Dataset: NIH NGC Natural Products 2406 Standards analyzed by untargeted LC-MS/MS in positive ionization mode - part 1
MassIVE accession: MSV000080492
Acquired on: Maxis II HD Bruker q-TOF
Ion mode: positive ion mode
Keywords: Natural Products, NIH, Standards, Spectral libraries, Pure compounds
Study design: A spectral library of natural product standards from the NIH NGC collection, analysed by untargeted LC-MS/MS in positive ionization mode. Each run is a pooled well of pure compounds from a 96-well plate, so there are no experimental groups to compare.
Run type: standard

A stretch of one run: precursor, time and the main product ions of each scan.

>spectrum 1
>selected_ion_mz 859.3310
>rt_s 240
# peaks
- 221.1161 / 17
- 319.0935 / 16
- 347.1282 / 39
- 349.1039 / 22
- 365.1367 / 99
- 366.1335 / 16
- 371.1286 / 14
- 379.1530 / 34
- 389.1369 / 43
- 407.1464 / 100
- 408.1565 / 20
- 435.1790 / 30
- 841.3147 / 22
- 859.3299 / 18
END

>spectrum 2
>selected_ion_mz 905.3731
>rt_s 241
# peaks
- 149.0573 / 7
- 161.0595 / 6
- 203.1065 / 25
- 204.1097 / 4
- 217.0848 / 16
- 221.1161 / 49
- 222.1214 / 6
- 245.0797 / 5
- 393.1328 / 8
- 435.1783 / 41
- 436.1826 / 12
- 453.1892 / 100
- 454.1924 / 25
END

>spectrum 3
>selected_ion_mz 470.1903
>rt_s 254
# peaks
- 91.0539 / 24
- 121.0616 / 23
- 149.0600 / 34
- 163.0744 / 19
- 163.1105 / 17
- 177.0509 / 22
- 205.1208 / 29
- 351.1220 / 65
- 352.1263 / 100
- 379.1900 / 19
- 407.1854 / 49
- 408.1898 / 72
- 452.3255 / 15
- 453.3370 / 17
END

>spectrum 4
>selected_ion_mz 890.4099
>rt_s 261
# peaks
- 149.0587 / 7
- 177.0534 / 12
- 205.0852 / 40
- 205.1218 / 16
- 206.0897 / 5
- 217.0842 / 4
- 351.1222 / 6
- 381.1327 / 59
- 382.1380 / 11
- 437.1956 / 100
- 438.1992 / 22
END

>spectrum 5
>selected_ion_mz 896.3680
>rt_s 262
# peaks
- 459.1780 / 100
- 460.1826 / 36
- 461.1896 / 10
END

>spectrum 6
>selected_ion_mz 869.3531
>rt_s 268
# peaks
- 367.1143 / 34
- 368.1183 / 10
- 435.1801 / 100
- 436.1823 / 18
END

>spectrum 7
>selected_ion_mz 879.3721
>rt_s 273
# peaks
- 267.0638 / 30
- 277.0861 / 6
- 291.1004 / 14
- 305.1160 / 28
- 333.1111 / 72
- 334.1150 / 16
- 351.1219 / 100
- 352.1253 / 16
- 373.1416 / 15
- 391.1534 / 26
- 405.1711 / 49
- 406.1722 / 8
- 489.2281 / 28
- 490.2332 / 5
END

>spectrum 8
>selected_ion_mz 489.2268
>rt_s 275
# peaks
- 251.1038 / 7
- 267.0632 / 23
- 277.0830 / 7
- 277.1227 / 11
- 291.1014 / 20
- 305.1155 / 41
- 306.1223 / 8
- 333.1111 / 67
- 334.1151 / 9
- 351.1220 / 100
- 352.1255 / 18
- 405.1705 / 27
- 471.2173 / 10
- 489.2247 / 18
END

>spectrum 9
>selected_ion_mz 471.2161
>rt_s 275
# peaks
- 287.1031 / 7
- 315.0983 / 8
- 315.1355 / 4
- 318.0880 / 5
- 319.0909 / 6
- 328.1118 / 8
- 331.0960 / 7
- 343.1307 / 16
- 357.1472 / 8
- 385.1439 / 45
- 386.1470 / 7
- 403.1552 / 100
- 404.1579 / 24
- 471.2136 / 6
END

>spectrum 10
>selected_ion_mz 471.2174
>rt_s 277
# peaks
- 290.0864 / 8
- 313.1575 / 7
- 315.1030 / 16
- 327.0958 / 6
- 331.0940 / 13
- 343.0979 / 7
- 343.1376 / 8
- 344.1022 / 6
- 344.1330 / 10
- 351.1314 / 7
- 385.1462 / 30
- 386.1453 / 10
- 403.1533 / 100
- 404.1604 / 27
END

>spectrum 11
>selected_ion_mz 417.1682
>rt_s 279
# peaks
- 183.0424 / 11
- 216.0913 / 10
- 228.0900 / 12
- 301.0916 / 11
- 313.0875 / 13
- 317.1190 / 18
- 329.1234 / 12
- 333.1176 / 10
- 343.1252 / 17
- 357.1235 / 12
- 371.1566 / 18
- 399.1594 / 100
- 400.1645 / 10
- 417.1625 / 29
END

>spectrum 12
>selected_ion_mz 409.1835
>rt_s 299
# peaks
- 116.0527 / 70
- 117.0206 / 5
- 128.1434 / 6
- 172.1161 / 100
- 173.1184 / 9
- 204.0871 / 69
- 205.0892 / 7
END

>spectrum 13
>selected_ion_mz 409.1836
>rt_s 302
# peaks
- 116.0095 / 4
- 116.0521 / 45
- 128.1432 / 9
- 148.0242 / 6
- 172.1142 / 100
- 173.1163 / 10
- 204.0863 / 54
END

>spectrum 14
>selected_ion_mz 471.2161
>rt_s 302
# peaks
- 116.0546 / 15
- 172.1169 / 17
- 302.0892 / 5
- 315.1019 / 17
- 319.0960 / 9
- 320.1034 / 5
- 329.1175 / 8
- 342.1296 / 5
- 343.1353 / 17
- 385.1404 / 49
- 386.1529 / 7
- 403.1536 / 100
- 404.1590 / 18
- 471.2230 / 5
END

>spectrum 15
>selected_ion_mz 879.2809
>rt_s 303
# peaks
- 116.0531 / 20
- 172.1151 / 36
- 173.1167 / 4
- 286.0389 / 7
- 471.1032 / 100
- 472.1082 / 13
- 473.1041 / 24
END

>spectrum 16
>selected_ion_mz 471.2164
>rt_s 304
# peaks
- 116.0474 / 12
- 128.1496 / 10
- 172.1149 / 32
- 286.0347 / 10
- 290.0841 / 11
- 312.1168 / 10
- 315.0961 / 12
- 323.1330 / 11
- 329.1518 / 18
- 357.1536 / 11
- 375.1204 / 16
- 386.1426 / 15
- 403.1517 / 100
- 404.1656 / 20
END

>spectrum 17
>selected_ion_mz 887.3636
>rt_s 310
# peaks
- 161.0587 / 67
- 217.0860 / 44
- 245.0815 / 18
- 393.1357 / 58
- 433.1722 / 18
- 437.1978 / 27
- 477.2281 / 23
- 581.2198 / 40
- 637.2711 / 30
- 655.2967 / 18
- 813.2961 / 53
- 814.2960 / 25
- 869.3605 / 61
- 887.3702 / 100
END

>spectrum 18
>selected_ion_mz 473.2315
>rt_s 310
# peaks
- 81.0685 / 24
- 116.0509 / 40
- 118.0467 / 8
- 128.1456 / 22
- 133.0633 / 9
- 172.1178 / 100
- 173.1172 / 14
- 191.8248 / 15
- 251.0704 / 8
- 277.1223 / 7
- 288.0349 / 17
- 336.1035 / 7
- 351.1212 / 14
- 473.2292 / 22
END

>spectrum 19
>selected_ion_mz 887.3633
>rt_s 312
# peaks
- 161.0590 / 43
- 205.0824 / 27
- 205.1198 / 15
- 217.0855 / 34
- 245.0798 / 20
- 381.1310 / 30
- 393.1354 / 100
- 394.1380 / 23
- 437.1967 / 58
- 451.1749 / 18
- 581.2195 / 13
- 813.2950 / 21
- 869.3525 / 17
- 887.3677 / 44
END

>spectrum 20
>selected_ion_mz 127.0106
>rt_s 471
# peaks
- 71.9284 / 100
- 86.9924 / 33
- 89.9394 / 10
- 89.9545 / 13
- 95.0084 / 25
- 95.9997 / 57
- 97.0045 / 16
- 103.9492 / 10
- 104.0140 / 17
- 110.9618 / 11
- 112.9777 / 7
- 117.9431 / 11
- 120.9420 / 17
END

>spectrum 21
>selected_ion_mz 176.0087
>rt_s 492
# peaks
- 77.9872 / 9
- 86.0028 / 22
- 95.0096 / 100
- 104.0148 / 62
- 108.0118 / 4
- 116.0054 / 30
- 118.9944 / 5
- 125.0099 / 15
- 137.0108 / 5
- 146.0063 / 13
END

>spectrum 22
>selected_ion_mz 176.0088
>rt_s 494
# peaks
- 86.0031 / 50
- 86.9948 / 11
- 95.0096 / 100
- 95.9992 / 12
- 97.0032 / 4
- 100.9816 / 4
- 104.0144 / 68
- 116.0053 / 45
- 125.0112 / 22
- 146.0097 / 7
END

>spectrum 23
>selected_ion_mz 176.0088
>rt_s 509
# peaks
- 76.9960 / 4
- 86.0023 / 9
- 86.9917 / 10
- 95.0084 / 100
- 95.9988 / 14
- 104.0138 / 35
- 116.0062 / 18
- 120.0000 / 6
- 125.0124 / 12
END
